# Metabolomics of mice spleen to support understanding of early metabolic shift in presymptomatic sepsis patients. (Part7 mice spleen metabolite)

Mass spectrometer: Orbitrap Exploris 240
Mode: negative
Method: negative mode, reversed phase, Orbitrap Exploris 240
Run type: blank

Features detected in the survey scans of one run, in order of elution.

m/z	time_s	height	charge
378.845	624	2.9e4	-
539.825	624	2.8e4	-
274.960	624	3.6e4	-
594.839	624	3.4e4	-
228.897	624	3.3e4	-
455.786	624	2.8e4	-
251.938	625	4.2e4	-
302.874	625	3.5e4	-
522.777	625	3.4e4	-
231.924	625	3.1e4	-
187.098	625	3.0e4	-
369.878	625	2.3e4	-
251.915	626	3.2e4	-
147.935	626	3.1e4	-
244.884	626	2.4e4	-
174.952	626	4.3e4	-
271.874	626	4.2e4	-
434.153	626	3.7e4	-
166.994	626	3.4e4	-
494.815	626	2.8e4	-
217.859	626	2.7e4	-
219.951	627	9.0e4	-
348.839	627	3.5e4	-
462.878	628	8.1e4	-
573.789	628	3.9e4	-
624.755	628	3.5e4	-
468.816	628	3.2e4	-
193.997	628	3.0e4	-
667.704	628	2.8e4	-
489.826	628	4.2e4	-
186.888	628	3.5e4	-
324.846	628	3.4e4	-
690.748	628	3.1e4	-
397.138	628	2.9e4	-
398.887	628	2.7e4	-
148.939	628	2.5e4	-
495.791	628	2.5e4	-
159.887	629	4.3e4	-
216.870	629	3.9e4	-
130.984	629	3.3e4	-
404.954	629	3.2e4	-
147.942	629	3.1e4	-
358.841	630	4.6e4	-
318.798	630	3.0e4	-
276.896	630	2.8e4	-
480.793	630	2.7e4	-
754.739	630	5.5e4	-
384.874	630	4.8e4	-
224.909	630	3.7e4	-
186.934	630	3.5e4	-
214.880	630	3.3e4	-
214.926	630	2.7e4	-
257.920	631	4.4e4	-
141.936	631	3.8e4	-
344.864	631	3.3e4	-
418.846	631	3.1e4	-
152.978	631	2.2e4	-
209.919	632	4.5e4	-
305.870	632	3.2e4	-
318.872	632	3.1e4	-
217.872	632	3.1e4	-
236.920	632	3.1e4	-
195.904	632	3.1e4	-
159.008	632	2.4e4	-
102.934	632	8.2e4	-
541.823	632	3.6e4	-
189.889	632	3.1e4	-
535.807	632	2.6e4	-
450.842	632	2.5e4	-
507.876	633	2.8e4	-
756.740	633	2.8e4	-
154.974	633	2.7e4	-
363.882	634	2.7e4	-
158.893	635	4.3e4	-
616.768	635	3.4e4	-
117.000	635	3.1e4	-
241.914	636	6.5e4	-
200.859	636	6.3e4	-
83.931	636	4.8e4	-
127.942	636	4.7e4	-
182.902	636	4.3e4	-
259.872	636	3.9e4	-
385.163	636	3.6e4	-
157.863	636	3.5e4	-
292.883	636	3.5e4	-
285.853	636	3.0e4	-
466.795	636	3.0e4	-
488.778	636	2.9e4	-
343.894	636	2.8e4	-
494.815	636	2.7e4	-
174.926	636	4.8e4	-
390.873	636	4.8e4	-
171.947	636	3.8e4	-
248.922	636	3.8e4	-
165.894	636	3.7e4	-
187.873	636	3.2e4	-
561.865	636	3.1e4	-
246.908	637	4.4e4	-
766.694	637	3.9e4	-
556.720	637	3.9e4	-
344.864	637	3.3e4	-
138.900	637	2.7e4	-
177.962	637	2.5e4	-
474.781	638	4.0e4	-
216.870	638	3.4e4	-
327.906	638	3.4e4	-
203.074	638	2.9e4	-
497.814	638	2.7e4	-
221.843	638	2.7e4	-
137.896	638	2.6e4	-
335.881	638	2.6e4	-
778.711	638	3.2e4	-
426.104	638	2.9e4	-
187.098	638	2.6e4	-
350.858	639	5.3e4	-
162.934	639	5.1e4	-
309.857	639	4.4e4	-
223.951	639	4.2e4	-
266.897	639	3.9e4	-
793.690	639	3.9e4	-
539.825	639	3.7e4	-
678.796	639	3.2e4	-
657.717	639	3.1e4	-
319.890	639	2.9e4	-
136.906	639	2.8e4	-
579.812	639	2.4e4	-
105.017	639	2.3e4	-
544.818	640	3.4e4	-
262.888	640	2.9e4	-
342.824	640	2.8e4	-
538.826	640	2.5e4	-
147.942	640	3.4e4	-
617.768	640	2.9e4	-
417.849	640	2.6e4	-
89.005	640	2.5e4	-
274.960	641	4.9e4	-
342.854	641	3.6e4	-
463.890	641	3.5e4	-
204.897	641	3.1e4	-
217.872	641	3.0e4	-
672.780	642	4.3e4	-
518.831	642	4.2e4	-
451.808	642	3.7e4	-
165.894	642	2.5e4	-
477.778	642	2.5e4	-
380.922	643	5.4e4	-
619.767	643	4.4e4	-
101.981	643	4.1e4	-
624.708	643	4.1e4	-
669.749	643	3.7e4	-
302.874	643	3.6e4	-
292.883	643	3.4e4	-
102.957	643	3.1e4	-
722.793	643	2.6e4	-
261.881	643	2.5e4	-
407.879	643	3.2e4	-
468.817	643	3.1e4	-
297.925	644	3.8e4	-
582.881	644	3.5e4	-
357.922	644	3.2e4	-
321.872	644	3.1e4	-
327.831	645	6.2e4	-
778.711	645	4.2e4	-
189.889	645	4.0e4	-
211.911	645	2.9e4	-
678.797	645	2.4e4	-
177.962	645	2.4e4	-
432.182	645	2.6e4	-
328.891	645	2.3e4	-
132.923	646	4.6e4	-
260.917	646	4.5e4	-
186.934	646	3.9e4	-
130.984	646	3.5e4	-
171.947	646	3.4e4	-
464.164	646	3.2e4	-
276.896	646	3.2e4	-
181.907	646	3.1e4	-
262.888	646	3.0e4	-
186.853	646	2.9e4	-
318.798	647	4.0e4	-
176.949	647	3.2e4	-
748.726	647	2.9e4	-
117.000	647	2.7e4	-
333.864	647	2.7e4	-
75.009	647	2.5e4	-
573.789	647	5.3e4	-
191.946	647	3.4e4	-
154.974	647	2.9e4	-
594.837	647	2.8e4	-
187.873	647	2.3e4	-
321.211	648	8.3e4	-
100.953	648	3.2e4	-
481.793	648	2.8e4	-
293.179	648	2.7e4	-
527.808	649	6.0e4	-
147.935	649	3.9e4	-
218.952	649	3.6e4	-
134.988	649	3.2e4	-
131.944	649	2.7e4	-
251.915	649	2.5e4	-
588.821	649	2.5e4	-
498.785	649	7.2e4	-
414.851	650	3.8e4	-
557.870	650	3.4e4	-
238.859	650	3.3e4	-
208.977	650	3.1e4	-
248.922	650	3.0e4	-
102.933	651	6.9e4	-
557.337	651	6.1e4	-
673.742	651	4.7e4	-
250.884	651	4.5e4	-
155.897	651	4.3e4	-
225.905	651	2.9e4	-
204.018	651	7.7e4	-
790.696	651	3.9e4	-
624.707	651	3.4e4	-
204.974	651	3.4e4	-
221.843	651	3.1e4	-
367.877	651	2.8e4	-
204.897	651	2.4e4	-
195.855	651	2.4e4	-
343.893	652	3.6e4	-
102.934	653	6.5e4	-
325.833	653	5.7e4	-
474.193	653	4.6e4	-
159.887	653	3.9e4	-
256.868	653	3.7e4	-
667.704	653	3.6e4	-
189.940	653	3.3e4	-
624.755	653	4.4e4	-
119.033	653	3.0e4	-
561.865	653	2.9e4	-
493.819	653	2.5e4	-
180.919	653	2.5e4	-
126.874	654	4.5e4	-
342.854	654	3.7e4	-
489.826	654	3.3e4	-
176.949	654	2.9e4	-
766.696	654	2.6e4	-
544.818	655	4.1e4	-
340.203	655	3.5e4	-
214.926	655	3.4e4	-
203.074	655	2.7e4	-
230.905	655	2.6e4	-
187.097	655	2.4e4	-
466.797	655	2.3e4	-
318.798	655	3.7e4	-
127.867	655	3.0e4	-
290.890	655	2.6e4	-
330.827	655	2.5e4	-
177.962	655	2.4e4	-
209.919	656	3.9e4	-
173.876	656	3.2e4	-
142.929	656	2.8e4	-
482.811	656	2.7e4	-
222.841	656	2.5e4	-
579.812	656	2.5e4	-
276.896	656	2.4e4	-
104.929	657	4.3e4	-
325.907	657	4.0e4	-
601.363	657	3.5e4	-
320.834	657	3.1e4	-
260.902	657	3.9e4	-
266.896	657	3.8e4	-
507.876	657	3.8e4	-
437.814	657	3.1e4	-
125.870	657	2.8e4	-
178.904	658	3.6e4	-
174.865	658	2.2e4	-
541.824	659	3.8e4	-
333.864	659	3.3e4	-
418.846	659	3.2e4	-
100.953	659	3.0e4	-
343.894	659	2.9e4	-
321.889	659	2.6e4	-
130.984	659	3.4e4	-
344.864	659	2.8e4	-
690.749	659	2.3e4	-
219.951	660	9.5e4	-
324.908	660	3.6e4	-
539.826	660	3.1e4	-
191.946	660	3.0e4	-
394.818	660	2.8e4	-
178.961	660	2.6e4	-
327.906	661	3.4e4	-
404.954	661	3.2e4	-
402.851	661	2.8e4	-
211.911	661	2.5e4	-
214.880	661	3.1e4	-
778.711	661	3.0e4	-
522.777	661	2.7e4	-
102.933	662	7.7e4	-
152.978	662	3.3e4	-
178.949	662	2.7e4	-
308.864	663	3.8e4	-
271.228	663	3.7e4	-
594.838	663	3.6e4	-
251.915	663	2.6e4	-
667.704	663	3.1e4	-
187.873	663	3.0e4	-
248.922	663	3.0e4	-
450.842	663	2.8e4	-
527.808	664	4.7e4	-
257.920	664	4.2e4	-
519.778	664	3.9e4	-
246.908	664	3.4e4	-
189.940	664	3.1e4	-
121.923	664	4.6e4	-
365.884	664	3.8e4	-
262.888	664	3.5e4	-
220.945	664	2.7e4	-
518.831	665	4.0e4	-
162.934	665	3.4e4	-
86.947	665	3.0e4	-
325.907	665	2.7e4	-
451.808	666	4.0e4	-
141.936	666	3.9e4	-
244.884	666	3.6e4	-
602.765	666	3.0e4	-
342.825	666	2.9e4	-
119.033	666	2.8e4	-
131.944	666	2.4e4	-
147.947	667	4.7e4	-
358.841	667	4.7e4	-
292.883	667	3.8e4	-
669.749	667	3.6e4	-
235.827	667	3.5e4	-
617.768	667	3.4e4	-
550.799	667	3.2e4	-
756.741	667	3.2e4	-
557.813	667	2.8e4	-
618.736	667	2.4e4	-
388.890	667	2.4e4	-
130.940	667	2.3e4	-
186.888	667	3.8e4	-
285.853	667	3.5e4	-
372.901	667	3.5e4	-
481.792	667	3.4e4	-
544.819	667	3.3e4	-
228.897	667	3.3e4	-
611.717	667	3.1e4	-
330.899	667	3.0e4	-
309.857	668	4.6e4	-
417.849	668	3.8e4	-
147.935	668	3.2e4	-
117.000	668	3.1e4	-
437.814	668	2.8e4	-
526.810	668	2.3e4	-
138.899	668	2.2e4	-
102.934	669	7.7e4	-
175.962	669	6.3e4	-
357.922	669	3.6e4	-
455.787	669	3.4e4	-
212.921	669	5.6e4	-
209.919	669	3.4e4	-
159.008	669	3.1e4	-
766.695	669	2.8e4	-
414.851	670	3.4e4	-
466.795	670	3.3e4	-
170.833	670	3.1e4	-
288.937	670	4.5e4	-
202.929	670	3.6e4	-
214.926	670	3.4e4	-
468.816	670	3.4e4	-
100.953	670	3.3e4	-
136.906	670	3.2e4	-
306.908	670	2.9e4	-
137.896	670	2.8e4	-
171.947	670	2.7e4	-
152.978	670	2.7e4	-
538.826	671	3.6e4	-
217.872	671	3.0e4	-
778.710	671	3.0e4	-
262.858	671	2.9e4	-
179.903	671	2.5e4	-
176.949	672	4.4e4	-
319.890	672	3.5e4	-
355.850	672	3.1e4	-
123.911	672	3.0e4	-
127.867	672	2.6e4	-
463.891	672	2.6e4	-
308.863	672	4.4e4	-
624.755	672	4.1e4	-
538.801	672	3.6e4	-
426.829	672	3.5e4	-
507.876	672	3.5e4	-
258.890	672	2.3e4	-
212.921	673	5.7e4	-
164.895	673	4.8e4	-
493.820	673	4.4e4	-
147.942	673	3.4e4	-
159.887	673	3.2e4	-
398.887	673	3.2e4	-
177.962	673	2.8e4	-
105.017	673	2.6e4	-
260.902	673	2.6e4	-
403.849	674	3.7e4	-
119.033	674	3.5e4	-
350.858	674	3.2e4	-
177.952	674	2.8e4	-
